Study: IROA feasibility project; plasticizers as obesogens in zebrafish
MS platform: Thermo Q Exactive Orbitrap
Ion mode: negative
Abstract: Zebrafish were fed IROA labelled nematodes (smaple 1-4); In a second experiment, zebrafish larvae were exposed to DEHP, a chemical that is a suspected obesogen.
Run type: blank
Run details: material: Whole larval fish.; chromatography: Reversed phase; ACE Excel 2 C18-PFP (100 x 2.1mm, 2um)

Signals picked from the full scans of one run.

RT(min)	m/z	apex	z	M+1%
0.41	374.912	2.2e4	-	-
0.41	186.965	7.9e4	-	-
0.41	88.982	1.9e5	-	-
0.41	246.944	2.6e4	-	-
0.42	316.947	1.9e4	-	-
0.43	196.941	1.8e4	-	-
0.43	224.963	3.0e4	-	-
0.44	112.989	2.2e4	-	-
0.44	100.988	5.2e4	-	-
0.44	424.921	3.8e4	-	-
0.45	93.008	3.0e4	-	-
0.45	216.939	1.7e4	-	-
0.46	178.984	7.8e4	-	-
0.47	198.936	1.4e5	-	-
0.47	100.988	5.0e4	-	-
0.47	312.895	2.8e4	-	-
0.47	157.979	1.9e4	-	-
0.48	246.970	1.7e4	-	-
0.49	312.942	1.4e5	-	-
0.50	100.985	2.0e4	-	-
0.51	208.947	3.0e4	-	-
0.51	120.002	1.8e4	-	-
0.51	144.945	1.7e4	-	-
0.51	89.075	1.3e5	-	-
0.51	88.899	1.1e5	-	-
0.52	196.921	5.2e4	-	-
0.53	100.988	5.7e4	-	-
0.53	144.975	2.4e4	-	-
0.53	340.937	1.8e4	-	-
0.55	89.010	1.4e5	-	-
0.55	88.902	7.1e4	-	-
0.55	100.988	5.9e4	-	-
0.55	221.941	2.7e4	-	-
0.55	111.973	2.6e4	-	-
0.56	160.842	5.3e4	-	-
0.56	162.839	4.5e4	-	-
0.56	278.980	2.3e4	-	-
0.56	207.837	1.7e4	-	-
0.56	88.966	1.1e5	-	-
0.57	88.902	5.9e4	-	-
0.57	132.995	3.0e4	-	-
0.57	164.962	2.9e4	-	-
0.57	205.840	2.4e4	-	-
0.57	270.929	1.9e4	-	-
0.57	298.916	4.9e4	1	12
0.57	314.918	4.2e4	-	-
0.57	218.969	2.0e4	-	-
0.57	203.983	1.7e4	-	-
0.58	89.010	1.3e5	-	-
0.58	89.075	1.1e5	-	-
0.58	230.936	5.1e4	-	-
0.58	231.978	1.9e4	-	-
0.58	88.899	1.1e5	-	-
0.58	232.974	7.8e4	-	-
0.58	204.980	4.8e4	-	-
0.58	190.941	2.9e4	-	-
0.58	176.825	4.3e4	-	-
0.58	148.954	3.7e4	-	-
0.58	89.077	3.0e4	-	-
0.58	252.907	2.2e4	-	-
0.58	180.982	2.1e4	-	-
0.58	78.958	1.8e4	-	-
0.59	88.965	1.2e5	-	-
0.59	222.936	4.1e4	-	-
0.59	291.950	2.6e4	-	-
0.59	190.873	2.1e4	-	-
0.59	208.917	6.7e4	-	-
0.59	352.930	3.1e4	-	-
0.59	157.964	2.1e4	-	-
0.59	278.925	1.7e4	-	-
0.60	256.955	9.8e4	-	-
0.60	168.912	6.6e4	-	-
0.60	159.979	5.6e4	-	-
0.60	118.966	3.2e4	-	-
0.60	254.941	2.6e4	-	-
0.60	420.878	2.6e4	-	-
0.60	194.989	2.2e4	-	-
0.60	217.962	2.1e4	-	-
0.60	278.908	1.8e4	-	-
0.60	305.941	1.7e4	-	-
0.60	156.929	1.4e5	1	17
0.60	244.892	1.1e5	1	5
0.60	280.940	8.5e4	-	-
0.60	330.894	7.5e4	-	-
0.60	328.881	6.9e4	-	-
0.60	130.983	5.5e4	-	-
0.60	328.753	4.6e4	-	-
0.60	390.878	4.2e4	-	-
0.60	188.875	3.7e4	-	-
0.60	294.884	3.1e4	-	-
0.60	376.887	2.7e4	-	-
0.60	148.949	2.7e4	-	-
0.60	215.811	1.7e4	-	-
0.60	196.907	1.6e5	-	-
0.60	290.947	1.5e5	-	-
0.60	302.899	1.5e5	-	-
0.60	152.917	1.2e5	-	-
0.60	288.936	9.8e4	1	19
0.60	154.914	7.6e4	1	18
0.60	434.869	7.4e4	-	-
